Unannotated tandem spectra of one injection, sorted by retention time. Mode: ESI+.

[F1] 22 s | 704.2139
127.036 62
145.047 66
163.058 76
185.041 53
203.049 133
281.070 51
362.095 41
365.053 44
365.105 999
366.106 110
644.004 37

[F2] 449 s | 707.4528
385.185 38
705.413 52
705.915 62
707.457 999

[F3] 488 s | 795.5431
793.500 41
795.542 999

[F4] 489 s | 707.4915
184.074 27
705.424 17
707.492 999

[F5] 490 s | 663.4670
661.414 14
663.465 999

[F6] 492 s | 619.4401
274.929 11
285.951 12
289.938 15
290.925 20
291.939 16
310.997 14
329.950 15
331.947 28
351.958 35
353.955 11
354.933 13
391.971 15
393.969 51
395.971 17
411.981 15
413.977 68
415.972 53
455.993 61
457.982 21
475.995 96
477.986 135
478.988 16
494.016 14
540.006 408
541.016 29
558.016 121
619.439 999

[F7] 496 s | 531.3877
307.108 37
363.175 64
531.386 999

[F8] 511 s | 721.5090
308.295 92
337.270 44
577.521 88
578.520 61
599.503 186
600.512 43
601.524 51
603.537 42
721.507 999

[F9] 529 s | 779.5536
184.072 614
779.549 999

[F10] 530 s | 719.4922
282.274 70
308.294 101
313.278 48
573.490 55
577.519 267
578.511 61
601.525 75
604.536 52
717.439 88
719.494 999

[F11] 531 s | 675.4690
123.114 39
575.500 149
576.510 79
577.517 158
578.524 119
675.466 999

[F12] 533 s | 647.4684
647.367 27
647.471 999

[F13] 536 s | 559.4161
225.063 17
359.067 14
559.419 999

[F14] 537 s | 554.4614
73.047 72
133.087 52
177.111 43
207.030 150
223.063 768
224.062 311
225.043 544
226.043 77
227.040 54
267.000 166
281.053 201
282.051 67
283.047 70
285.012 321
286.012 89
287.012 60
299.062 775
300.064 134
301.058 112
355.068 999
356.069 334
357.067 246
359.028 65
371.103 193
372.104 81
551.632 58

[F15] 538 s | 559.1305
223.064 61
224.061 68
225.048 60
226.044 43
285.012 49
299.065 37
301.057 108
355.069 50
356.076 82
357.066 226
559.132 999

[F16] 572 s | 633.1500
149.044 20
223.064 88
224.063 52
225.043 73
226.042 26
227.039 28
267.000 25
268.979 18
268.999 27
281.050 28
282.051 21
284.047 21
285.009 60
286.009 67
287.006 56
297.084 23
298.083 25
299.064 125
300.070 27
301.057 60
355.071 104
356.070 117
357.067 236
358.068 58
359.029 24
359.064 37
361.026 61
362.025 19
371.097 28
372.102 29
373.101 62
633.150 999

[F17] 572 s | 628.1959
73.046 70
149.042 61
167.058 33
207.029 51
223.065 592
224.061 120
225.042 215
226.044 99
227.047 45
266.996 144
268.996 51
281.049 160
282.050 49
285.010 380
286.013 91
287.009 73
297.080 92
298.082 33
299.061 502
300.062 122
301.058 79
341.020 91
342.019 46
355.069 999
356.070 367
357.066 223
358.067 47
359.027 270
360.028 78
361.025 67
371.102 253
372.106 69
373.084 41
373.111 42
429.089 124
445.119 47

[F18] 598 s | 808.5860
86.095 84
146.981 880
184.072 210
265.254 56
467.257 31
526.330 39
551.506 137
552.506 47
603.536 336
604.539 143
605.549 72
606.554 53
625.517 570
626.522 217
627.532 129
749.511 634
750.509 272
751.514 119
752.528 71
808.586 999

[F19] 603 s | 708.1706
167.055 56
355.072 105
357.067 117
358.067 81
359.029 71
373.102 77
705.452 65
708.167 999

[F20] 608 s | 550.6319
550.508 46
550.627 999

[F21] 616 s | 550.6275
298.351 51
550.630 999

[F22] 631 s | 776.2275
149.045 102
167.054 38
184.074 199
195.006 34
207.031 48
223.061 299
224.068 89
225.041 81
267.000 52
281.050 166
282.055 50
285.010 191
286.011 40
297.081 58
299.062 385
300.062 104
341.019 151
343.011 65
355.070 999
356.069 314
357.070 155
359.027 248
360.026 81
361.027 73
371.099 281
372.104 158
373.094 60
415.035 77
416.037 37
429.091 214
430.090 74
431.086 55
445.121 87
446.119 47
504.097 34
772.649 34

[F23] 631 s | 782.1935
184.073 999
185.074 42
782.189 79

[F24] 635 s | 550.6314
298.344 54
550.628 999

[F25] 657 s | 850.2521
149.044 71
167.053 34
221.081 32
223.062 237
224.065 62
225.043 47
239.094 45
266.998 63
281.049 116
285.009 152
297.082 92
298.075 45
299.061 442
300.063 102
301.060 59
303.020 40
341.016 136
342.020 49
355.069 999
356.069 452
357.068 233
358.071 63
359.027 327
360.031 130
361.029 41
371.102 378
372.100 205
373.097 87
415.040 66
429.089 227
430.089 123
431.086 59
445.120 140
446.119 80
447.096 31
503.108 33

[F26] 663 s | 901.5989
158.987 29
200.120 34
417.245 39
533.333 46
649.417 41
707.453 35
765.496 43
899.634 38
901.599 999

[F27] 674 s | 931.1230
533.325 33
591.366 51
649.415 41
707.459 32
823.538 39
931.119 999

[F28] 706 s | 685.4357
496.270 5
685.435 999

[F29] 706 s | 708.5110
439.193 82
440.206 85
495.268 605
496.267 311
551.329 858
552.332 295
553.330 48
607.391 999
608.395 439
609.395 103
663.453 811
664.460 398
665.468 131
705.479 44

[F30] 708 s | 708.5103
439.197 76
495.267 620
496.267 230
551.328 999
552.330 344
553.338 80
607.392 841
608.395 328
609.390 75
663.454 579
664.458 350
665.448 71
705.478 50
708.508 51

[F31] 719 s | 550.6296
550.629 999

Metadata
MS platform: maXis
Study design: Untargeted LC-MS/MS metabolomics of commercial candy and confectionery products from the Global FoodOmics project. Each food item is extracted with ethanol and compared across product types; blanks and a standard mix are included.
Method: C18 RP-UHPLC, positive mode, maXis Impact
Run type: blank
Dataset: GFOP - Food - Plate23 candy complex
Keywords: Global FoodOmics, GFOP, food, candy, complex foods, metabolome
